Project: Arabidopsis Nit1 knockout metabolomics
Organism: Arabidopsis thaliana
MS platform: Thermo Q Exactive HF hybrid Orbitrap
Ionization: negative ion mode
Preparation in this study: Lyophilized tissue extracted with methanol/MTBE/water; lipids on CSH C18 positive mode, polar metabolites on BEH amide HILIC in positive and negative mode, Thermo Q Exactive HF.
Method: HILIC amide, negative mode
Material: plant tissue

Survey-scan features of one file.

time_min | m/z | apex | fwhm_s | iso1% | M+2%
7.65 | 338.110 | 1.5e6 | 4 | - | -
7.65 | 219.051 | 4.7e5 | 4 | - | -
7.65 | 426.162 | 4.1e5 | 3 | - | -
7.65 | 253.056 | 3.9e5 | 3 | - | -
7.65 | 403.146 | 3.8e5 | 2 | - | -
7.65 | 320.062 | 2.5e5 | 2 | - | -
7.66 | 172.097 | 1.0e6 | 6 | - | -
7.66 | 142.050 | 7.3e5 | 4 | - | -
7.66 | 341.073 | 6.3e5 | 4 | - | -
7.66 | 357.083 | 2.8e5 | 3 | - | -
7.66 | 216.051 | 2.5e5 | 4 | - | -
7.66 | 325.078 | 3.1e6 | 3 | 10 | -
7.66 | 173.008 | 2.5e6 | 3 | - | -
7.66 | 87.007 | 2.1e6 | 7 | - | -
7.66 | 238.036 | 1.3e6 | 3 | 18 | -
7.66 | 122.024 | 1.1e6 | 3 | - | -
7.66 | 295.067 | 1.0e6 | 3 | - | -
7.66 | 145.013 | 9.3e5 | 3 | - | -
7.66 | 133.007 | 7.7e5 | 2 | - | -
7.66 | 351.057 | 5.5e5 | 2 | - | -
7.66 | 173.056 | 3.8e5 | 4 | - | -
7.66 | 189.076 | 3.5e5 | 5 | - | -
7.66 | 133.005 | 2.9e5 | 5 | - | -
7.67 | 242.052 | 2.5e6 | 4 | 7 | -
7.67 | 129.018 | 1.9e6 | 3 | - | -
7.67 | 309.047 | 1.8e6 | 3 | - | -
7.67 | 215.032 | 1.2e6 | 4 | - | -
7.67 | 173.045 | 5.5e5 | 5 | - | -
7.67 | 174.016 | 5.4e5 | 4 | - | -
7.67 | 111.008 | 4.3e5 | 3 | - | -
7.67 | 355.089 | 3.4e5 | 3 | - | -
7.67 | 238.020 | 3.2e5 | 2 | - | -
7.67 | 194.049 | 2.8e5 | 4 | - | -
7.68 | 147.029 | 2.8e6 | 4 | - | -
7.68 | 185.021 | 1.6e6 | 3 | - | -
7.68 | 360.114 | 1.5e6 | 3 | - | -
7.68 | 234.023 | 1.4e6 | 5 | - | -
7.68 | 195.033 | 1.1e6 | 5 | - | -
7.68 | 193.071 | 1.0e6 | 5 | - | -
7.68 | 72.992 | 1.0e6 | 5 | - | -
7.68 | 133.040 | 9.5e5 | 4 | - | -
7.68 | 315.093 | 9.2e5 | 4 | - | -
7.68 | 389.131 | 6.7e5 | 2 | - | -
7.68 | 193.035 | 6.4e5 | 5 | - | -
7.68 | 260.002 | 5.0e5 | 2 | - | -
7.68 | 144.029 | 4.9e5 | 4 | - | -
7.68 | 510.192 | 4.5e5 | 3 | 21 | -
7.68 | 254.015 | 4.3e5 | 4 | - | -
7.68 | 283.067 | 3.4e5 | 2 | - | -
7.68 | 204.087 | 2.9e5 | 5 | - | -
7.68 | 368.120 | 2.7e5 | 2 | - | -
7.69 | 162.040 | 3.8e6 | 2 | 5 | -
7.69 | 71.012 | 3.2e6 | 3 | - | -
7.69 | 146.965 | 1.9e6 | 2 | - | -
7.69 | 302.073 | 1.8e6 | 2 | - | -
7.69 | 245.043 | 1.7e6 | 3 | - | -
7.69 | 132.985 | 1.0e6 | 4 | - | -
7.69 | 233.080 | 1.0e6 | 2 | 26 | -
7.69 | 133.019 | 1.0e6 | 9 | - | -
7.69 | 299.098 | 6.8e5 | 8 | - | -
7.69 | 247.040 | 5.7e5 | 3 | - | -
7.69 | 165.039 | 3.9e5 | 4 | - | -
7.69 | 132.029 | 3.3e5 | 5 | - | -
7.69 | 316.088 | 2.9e5 | 2 | - | -
7.69 | 189.996 | 2.6e5 | 6 | - | -
7.69 | 489.149 | 2.5e5 | 2 | - | -
7.70 | 209.066 | 3.0e6 | 4 | - | -
7.70 | 112.984 | 2.4e6 | 9 | - | -
7.70 | 467.167 | 2.2e6 | 2 | 24 | -
7.70 | 101.023 | 1.7e6 | 3 | - | -
7.70 | 133.007 | 1.1e6 | 4 | - | -
7.70 | 177.040 | 8.4e5 | 7 | - | -
7.70 | 133.008 | 7.9e5 | 10 | - | -
7.70 | 372.115 | 4.7e5 | 2 | - | -
7.70 | 239.059 | 3.9e5 | 6 | - | -
7.70 | 255.072 | 3.7e5 | 3 | - | -
7.70 | 201.087 | 2.8e5 | 2 | - | -
7.70 | 267.055 | 2.7e5 | 4 | - | -
7.70 | 306.049 | 5.7e5 | 10 | - | -
7.70 | 205.071 | 2.9e5 | 6 | - | -
7.71 | 186.040 | 2.6e5 | 2 | - | -
7.72 | 91.002 | 1.8e6 | 5 | - | -
7.72 | 382.101 | 6.8e5 | 2 | 14 | -
7.73 | 132.066 | 9.0e5 | 4 | 7 | -
7.73 | 202.072 | 5.2e5 | 2 | - | -
7.73 | 309.119 | 1.5e6 | 5 | 13 | -
7.73 | 217.991 | 1.3e6 | 17 | 6 | -
7.73 | 133.041 | 6.5e5 | 11 | - | -
7.73 | 500.141 | 2.6e5 | 2 | 31 | -
7.74 | 103.002 | 7.9e5 | 2 | - | -
7.74 | 289.018 | 4.9e5 | 15 | - | -
7.75 | 154.998 | 9.3e5 | 3 | 7 | -
7.75 | 203.067 | 7.9e5 | 2 | - | -
7.75 | 260.024 | 7.5e5 | 2 | 11 | -
7.75 | 215.019 | 5.6e5 | 4 | 6 | -
7.75 | 112.987 | 3.7e5 | 3 | - | -
7.75 | 259.010 | 3.7e5 | 3 | 18 | -
7.76 | 132.029 | 5.1e5 | 2 | 12 | -
7.76 | 277.020 | 3.4e5 | 3 | 7 | -
7.76 | 237.044 | 2.8e5 | 8 | - | -
7.76 | 175.035 | 8.8e5 | 2 | - | -
7.76 | 260.078 | 2.5e5 | 5 | - | -
7.79 | 159.040 | 5.4e5 | 3 | - | -
7.80 | 205.035 | 3.7e6 | 3 | 8 | 1
7.80 | 128.034 | 2.1e6 | 8 | - | -
7.80 | 88.039 | 1.3e6 | 2 | - | -
7.80 | 89.023 | 9.8e5 | 3 | - | -
7.80 | 349.089 | 5.2e5 | 2 | - | -
7.80 | 380.084 | 4.9e5 | 2 | - | -
7.80 | 411.078 | 3.4e5 | 2 | - | -
7.80 | 433.060 | 3.1e5 | 3 | 17 | -
7.80 | 250.072 | 2.8e5 | 2 | - | -
7.80 | 294.062 | 2.5e5 | 2 | - | -
7.81 | 252.055 | 2.9e5 | 2 | - | -
7.82 | 287.034 | 7.1e5 | 3 | - | -
7.82 | 261.073 | 3.3e5 | 2 | - | -
7.83 | 135.029 | 1.2e6 | 2 | - | -
7.83 | 343.125 | 9.8e5 | 3 | 12 | -
7.83 | 297.119 | 5.8e5 | 4 | 11 | -
7.83 | 162.022 | 5.1e5 | 2 | - | -
7.83 | 132.984 | 5.0e5 | 7 | - | -
7.83 | 329.109 | 2.6e5 | 2 | - | -
7.84 | 360.115 | 7.9e5 | 3 | 15 | -
7.84 | 374.094 | 2.6e5 | 4 | - | -
7.84 | 346.099 | 2.4e5 | 2 | - | -
7.84 | 105.018 | 4.2e5 | 2 | - | -
7.85 | 254.067 | 3.8e5 | 2 | 13 | -
7.86 | 112.984 | 7.3e5 | 4 | - | -
7.86 | 132.987 | 2.7e5 | 9 | - | -
7.86 | 159.077 | 2.6e5 | 3 | - | -
7.87 | 175.060 | 3.5e6 | 3 | 7 | 1
7.87 | 133.049 | 1.9e6 | 3 | 5 | -
7.87 | 173.008 | 1.0e6 | 2 | - | -
7.87 | 89.023 | 1.0e6 | 5 | - | -
7.87 | 115.039 | 3.1e5 | 4 | - | -
7.87 | 341.091 | 2.7e5 | 15 | 15 | -
7.88 | 174.040 | 2.0e6 | 4 | 7 | -
7.88 | 353.099 | 4.3e5 | 2 | 22 | -
7.88 | 523.142 | 2.8e5 | 3 | 24 | -
7.88 | 594.169 | 2.5e5 | 3 | 24 | -
7.88 | 506.152 | 3.0e5 | 3 | 25 | -
7.90 | 89.023 | 8.6e5 | 2 | - | -
7.90 | 337.078 | 6.5e5 | 2 | 15 | -
7.90 | 133.007 | 6.3e5 | 6 | - | -
7.90 | 245.114 | 3.5e5 | 2 | - | -
7.91 | 201.051 | 3.8e5 | 3 | - | -
7.94 | 159.077 | 2.3e6 | 3 | 6 | -
7.94 | 144.029 | 9.2e5 | 4 | - | -
7.94 | 360.115 | 4.8e5 | 4 | 16 | -
7.94 | 343.125 | 4.5e5 | 3 | 13 | -
7.95 | 128.034 | 2.2e6 | 5 | - | -
7.95 | 373.100 | 3.1e5 | 3 | - | -
7.95 | 91.002 | 1.8e6 | 5 | - | -
7.95 | 252.055 | 9.7e5 | 2 | - | -
7.95 | 339.074 | 3.2e5 | 3 | - | -
7.95 | 133.080 | 2.9e5 | 2 | - | -
7.96 | 179.001 | 3.5e6 | 9 | 5 | 5
7.96 | 119.034 | 8.0e5 | 4 | - | -
7.96 | 246.008 | 8.0e5 | 2 | - | -
7.97 | 130.050 | 4.1e6 | 2 | 6 | -
7.97 | 213.078 | 3.5e5 | 3 | - | -
7.98 | 163.060 | 3.9e6 | 3 | 9 | -
7.98 | 146.965 | 1.3e6 | 5 | - | -
7.98 | 174.040 | 1.3e6 | 4 | - | -
7.98 | 91.058 | 1.1e6 | 4 | - | -
7.98 | 112.984 | 8.2e5 | 12 | - | -
7.98 | 72.992 | 7.7e5 | 5 | - | -
7.98 | 193.071 | 6.8e5 | 4 | - | -
7.98 | 105.018 | 5.5e5 | 4 | - | -
7.98 | 113.023 | 3.9e5 | 5 | - | -
7.98 | 221.066 | 3.6e5 | 3 | - | -
7.98 | 198.038 | 3.0e5 | 2 | - | -
7.98 | 85.028 | 2.8e5 | 3 | - | -
7.98 | 154.998 | 2.6e5 | 3 | - | -
7.98 | 287.052 | 2.4e6 | 2 | 10 | -
7.98 | 89.023 | 2.4e6 | 3 | - | -
7.98 | 71.012 | 2.0e6 | 4 | 3 | -
7.98 | 419.141 | 1.5e6 | 4 | 17 | -
7.98 | 188.056 | 1.3e6 | 4 | - | -
7.98 | 294.045 | 1.1e6 | 7 | 6 | -
7.98 | 239.059 | 1.1e6 | 4 | 11 | -
7.98 | 111.019 | 7.4e5 | 2 | - | -
7.98 | 117.018 | 7.1e5 | 5 | - | -
7.98 | 417.079 | 6.7e5 | 2 | - | -
7.98 | 158.045 | 6.6e5 | 4 | - | -
7.98 | 359.120 | 6.6e5 | 4 | - | -
7.98 | 167.045 | 6.5e5 | 2 | - | -
7.98 | 277.054 | 4.3e5 | 7 | - | -
7.98 | 249.062 | 4.1e5 | 5 | - | -
7.98 | 205.071 | 3.7e5 | 4 | - | -
7.98 | 232.083 | 3.7e5 | 2 | - | -
7.98 | 173.008 | 3.4e5 | 4 | - | -
7.98 | 374.094 | 3.2e5 | 2 | - | -
7.98 | 245.030 | 2.9e5 | 9 | - | -
7.98 | 254.015 | 2.9e5 | 5 | - | -
7.98 | 345.104 | 2.7e5 | 4 | - | -
7.98 | 75.007 | 2.6e5 | 12 | - | -
7.98 | 159.029 | 2.6e5 | 3 | - | -
7.99 | 303.072 | 4.8e5 | 2 | - | -
7.99 | 310.019 | 2.6e5 | 5 | - | -
7.99 | 196.072 | 2.5e5 | 2 | - | -
8.00 | 215.023 | 2.4e5 | 2 | - | -
8.01 | 160.061 | 7.1e5 | 3 | - | -
8.01 | 131.045 | 5.7e5 | 2 | - | -
8.01 | 174.051 | 5.1e5 | 2 | - | -
8.05 | 346.099 | 3.2e6 | 2 | 12 | 3
8.05 | 493.178 | 1.2e6 | 3 | 20 | 6
8.05 | 159.077 | 8.0e5 | 3 | 4 | -
8.05 | 146.081 | 5.7e5 | 3 | - | -
8.05 | 110.984 | 4.4e5 | 1 | - | -
8.05 | 307.067 | 4.2e5 | 3 | 17 | -
8.05 | 273.109 | 3.7e5 | 3 | - | -
8.05 | 475.131 | 2.9e5 | 3 | - | -
8.05 | 283.104 | 3.3e6 | 3 | 12 | 2
8.05 | 348.087 | 4.7e5 | 3 | 13 | -
8.05 | 341.091 | 4.5e5 | 3 | - | -
8.05 | 251.077 | 4.3e5 | 2 | - | -
8.05 | 319.080 | 3.5e5 | 2 | - | -
8.06 | 395.096 | 2.7e6 | 3 | 12 | 5
8.06 | 129.018 | 1.0e6 | 8 | - | -
8.06 | 78.958 | 5.8e5 | 1 | - | -
8.06 | 183.974 | 5.5e5 | 2 | - | -
8.06 | 449.151 | 5.2e5 | 8 | - | -
8.06 | 96.959 | 3.5e5 | 3 | - | -
8.06 | 217.046 | 2.5e5 | 2 | - | -
8.07 | 239.077 | 1.2e6 | 3 | 11 | -
8.08 | 302.073 | 1.7e6 | 3 | 8 | 20
8.09 | 351.070 | 2.1e6 | 3 | 11 | 3
8.09 | 318.094 | 3.8e5 | 2 | - | -
8.09 | 450.155 | 3.4e5 | 3 | 17 | -
8.09 | 216.062 | 3.0e5 | 3 | - | -
8.09 | 343.070 | 2.6e5 | 2 | - | -
8.09 | 128.034 | 2.2e6 | 7 | - | -
8.09 | 310.057 | 1.6e6 | 2 | 15 | -
8.09 | 222.978 | 1.2e6 | 4 | - | -
8.09 | 129.018 | 1.0e6 | 2 | - | -
8.09 | 225.004 | 8.6e5 | 6 | 9 | -
8.09 | 210.910 | 4.2e5 | 5 | - | -
8.09 | 255.000 | 3.9e5 | 7 | - | -
8.09 | 266.067 | 3.8e5 | 2 | 15 | -
8.09 | 234.080 | 2.9e5 | 2 | - | -
8.10 | 356.952 | 3.0e5 | 4 | - | -
8.11 | 127.050 | 2.6e5 | 2 | - | -
8.12 | 133.040 | 4.7e5 | 7 | - | -
8.12 | 202.035 | 2.3e6 | 8 | 7 | -
8.12 | 295.103 | 1.7e6 | 3 | 13 | -
8.12 | 78.958 | 1.6e6 | 5 | - | -
8.12 | 250.039 | 1.6e6 | 5 | 11 | -
8.12 | 129.018 | 1.3e6 | 5 | 5 | -
8.12 | 89.023 | 1.2e6 | 6 | - | -
8.12 | 163.024 | 6.3e5 | 6 | - | -
8.12 | 321.059 | 5.9e5 | 6 | - | -
8.12 | 347.038 | 5.3e5 | 5 | - | -
8.12 | 174.040 | 5.1e5 | 3 | - | -
8.12 | 195.962 | 4.9e5 | 5 | - | -
8.12 | 244.960 | 4.3e5 | 4 | - | -
8.12 | 233.078 | 3.9e5 | 2 | - | -
8.12 | 252.025 | 3.8e5 | 2 | - | -
8.12 | 285.086 | 3.8e5 | 2 | - | -
8.12 | 184.024 | 3.7e5 | 3 | - | -
8.12 | 186.038 | 3.7e5 | 6 | - | -
8.12 | 133.005 | 3.2e5 | 5 | - | -
8.12 | 389.130 | 3.2e5 | 3 | - | -
8.12 | 209.011 | 3.2e5 | 5 | - | -
8.12 | 148.032 | 3.0e5 | 9 | - | -
8.13 | 74.023 | 2.1e6 | 2 | 2 | -
8.13 | 132.986 | 1.0e6 | 3 | - | -
8.13 | 419.141 | 7.7e5 | 3 | 17 | -
8.13 | 204.087 | 5.2e5 | 3 | - | -
8.13 | 375.114 | 3.8e5 | 3 | - | -
8.13 | 307.060 | 3.7e5 | 5 | - | -
8.13 | 72.008 | 3.5e5 | 3 | - | -
8.13 | 192.022 | 3.4e5 | 6 | 17 | -
8.13 | 275.066 | 2.5e5 | 3 | - | -
8.13 | 88.987 | 2.5e5 | 8 | - | -
8.14 | 91.002 | 1.6e6 | 6 | - | -
8.14 | 320.054 | 8.3e5 | 2 | - | -
8.14 | 259.091 | 6.8e5 | 3 | - | -
8.14 | 230.043 | 5.4e5 | 3 | - | -
8.15 | 160.024 | 1.4e6 | 2 | - | -
8.15 | 370.099 | 9.7e5 | 2 | - | -
8.15 | 133.042 | 7.6e5 | 6 | - | -
8.15 | 160.061 | 6.6e5 | 2 | - | -
8.15 | 204.051 | 4.7e5 | 2 | - | -
8.15 | 272.018 | 2.7e5 | 2 | - | -
8.15 | 304.034 | 2.6e5 | 3 | - | -
8.15 | 203.028 | 2.5e5 | 5 | - | -
8.15 | 215.023 | 6.9e5 | 4 | - | -
8.15 | 203.103 | 3.5e5 | 3 | - | -
8.16 | 101.023 | 2.1e6 | 2 | - | -
8.16 | 332.084 | 2.8e5 | 3 | - | -
8.17 | 201.099 | 5.9e5 | 3 | - | -
8.17 | 286.057 | 4.1e5 | 2 | - | -
8.18 | 138.970 | 4.1e6 | 2 | - | -
8.18 | 128.034 | 2.2e6 | 7 | - | -
8.18 | 91.002 | 1.9e6 | 6 | - | -
8.18 | 243.062 | 9.8e5 | 5 | 11 | -
8.18 | 205.035 | 8.4e5 | 2 | - | -
8.18 | 94.980 | 6.6e5 | 2 | - | -
8.18 | 182.056 | 4.3e5 | 3 | - | -
8.20 | 265.057 | 2.5e5 | 3 | - | -
8.21 | 112.984 | 5.3e5 | 8 | - | -
8.21 | 217.991 | 5.1e5 | 6 | - | -
8.22 | 245.030 | 2.7e5 | 3 | - | -
8.22 | 132.066 | 2.5e6 | 3 | 6 | -
8.22 | 210.007 | 2.3e6 | 2 | 4 | -
8.22 | 231.098 | 1.2e6 | 3 | 10 | -
8.22 | 124.006 | 1.2e6 | 2 | - | -
8.22 | 166.017 | 9.1e5 | 2 | 5 | -
8.22 | 237.007 | 4.2e5 | 9 | 13 | -
8.24 | 160.061 | 2.6e6 | 3 | 8 | -
8.24 | 204.051 | 5.6e5 | 3 | 9 | -
8.24 | 224.077 | 2.6e5 | 6 | - | -
8.25 | 128.034 | 2.1e6 | 8 | - | -
8.25 | 188.056 | 1.7e6 | 4 | 8 | -
8.25 | 271.069 | 5.4e5 | 3 | 14 | 28
8.25 | 300.073 | 5.1e5 | 3 | - | -
8.25 | 256.083 | 4.0e5 | 2 | - | -
8.25 | 232.046 | 2.9e5 | 4 | - | -
8.25 | 122.024 | 2.6e5 | 4 | - | -
8.26 | 74.023 | 1.4e6 | 1 | - | -
8.27 | 89.023 | 1.9e6 | 4 | 3 | -
8.27 | 146.965 | 1.6e6 | 3 | - | -
8.27 | 402.089 | 7.2e5 | 2 | 15 | -
8.27 | 321.083 | 6.6e5 | 7 | 12 | -
8.27 | 112.984 | 6.2e5 | 8 | - | -
8.27 | 105.018 | 5.0e5 | 7 | - | -
8.27 | 220.046 | 4.8e5 | 2 | - | -
8.27 | 291.047 | 4.2e5 | 5 | - | -
8.27 | 88.039 | 3.3e5 | 13 | - | -
8.27 | 219.062 | 2.7e5 | 2 | - | -
8.28 | 207.051 | 3.9e6 | 3 | 8 | -
8.28 | 255.054 | 3.4e6 | 3 | 7 | -
8.28 | 131.034 | 3.2e6 | 5 | 4 | 21
8.28 | 74.023 | 2.8e6 | 2 | - | -
8.28 | 118.050 | 2.4e6 | 2 | - | -
8.28 | 163.060 | 2.1e6 | 2 | 6 | -
8.28 | 71.012 | 1.9e6 | 3 | - | -
8.28 | 353.036 | 1.8e6 | 6 | 10 | -
8.28 | 193.035 | 1.7e6 | 2 | - | -
8.28 | 103.002 | 1.6e6 | 2 | - | -
8.28 | 290.088 | 1.3e6 | 4 | 13 | -
8.28 | 129.018 | 1.2e6 | 6 | - | -
8.28 | 175.024 | 1.0e6 | 4 | - | -
8.28 | 72.992 | 9.4e5 | 2 | - | -
8.28 | 335.026 | 8.8e5 | 5 | 22 | -
8.28 | 245.078 | 8.4e5 | 2 | - | -
8.28 | 174.040 | 8.2e5 | 3 | - | -
8.28 | 376.110 | 7.7e5 | 2 | - | -
8.28 | 312.095 | 6.3e5 | 5 | - | -
8.28 | 211.070 | 6.0e5 | 3 | - | -
8.28 | 158.045 | 5.5e5 | 3 | - | -
8.28 | 175.060 | 5.4e5 | 3 | - | -
8.28 | 205.071 | 4.8e5 | 2 | - | -
8.28 | 75.007 | 4.4e5 | 3 | - | -
8.28 | 254.015 | 4.3e5 | 3 | - | -
8.28 | 374.094 | 4.3e5 | 2 | - | -
8.28 | 319.031 | 4.0e5 | 4 | - | -
8.28 | 241.081 | 3.7e5 | 2 | - | -
8.28 | 236.089 | 3.6e5 | 2 | - | -
8.28 | 113.023 | 3.5e5 | 6 | - | -
8.28 | 248.922 | 3.2e5 | 4 | - | -
8.28 | 85.028 | 2.9e5 | 2 | - | -
8.28 | 359.120 | 2.9e5 | 3 | - | -
8.28 | 328.052 | 2.9e5 | 2 | - | -
8.28 | 154.998 | 2.9e5 | 3 | - | -
8.28 | 258.071 | 2.8e5 | 2 | - | -
8.28 | 317.015 | 2.7e5 | 6 | - | -
8.28 | 144.029 | 2.5e5 | 3 | - | -
8.29 | 245.114 | 7.2e5 | 2 | - | -
8.30 | 453.102 | 1.4e6 | 6 | 16 | 45
8.30 | 515.209 | 8.2e5 | 2 | 24 | -
8.31 | 515.162 | 9.3e5 | 3 | 29 | -
8.31 | 607.174 | 5.6e5 | 2 | 24 | -
8.31 | 431.104 | 3.8e5 | 4 | - | -
8.31 | 491.162 | 3.6e6 | 3 | 18 | 5
8.31 | 551.184 | 3.5e6 | 4 | 22 | 5
8.31 | 377.086 | 3.1e6 | 4 | 15 | 32
8.31 | 135.029 | 1.7e6 | 3 | - | -
8.31 | 187.941 | 1.7e6 | 9 | - | -
8.31 | 477.148 | 1.3e6 | 3 | 23 | -
8.31 | 96.778 | 1.3e6 | 3 | - | -
8.31 | 521.173 | 1.0e6 | 3 | 23 | -
8.31 | 549.168 | 8.7e5 | 4 | 25 | -
8.31 | 96.780 | 6.5e5 | 3 | - | -
8.31 | 232.931 | 6.1e5 | 9 | - | -
8.31 | 623.205 | 6.0e5 | 3 | - | -
8.31 | 101.026 | 5.8e5 | 3 | - | -
8.31 | 61.986 | 5.2e5 | 3 | - | -
8.31 | 100.932 | 5.0e5 | 4 | - | -
8.31 | 85.277 | 4.2e5 | 3 | - | -
8.31 | 229.937 | 3.9e5 | 5 | - | -
8.31 | 460.167 | 3.3e5 | 4 | - | -
8.31 | 505.178 | 3.2e5 | 3 | - | -
8.31 | 729.232 | 3.2e5 | 3 | - | -
8.31 | 471.076 | 3.1e5 | 6 | - | -
8.31 | 101.028 | 3.0e5 | 3 | - | -
8.31 | 534.140 | 2.7e5 | 6 | - | -
8.31 | 415.109 | 2.6e5 | 3 | - | -
8.32 | 89.023 | 9.0e5 | 7 | - | -
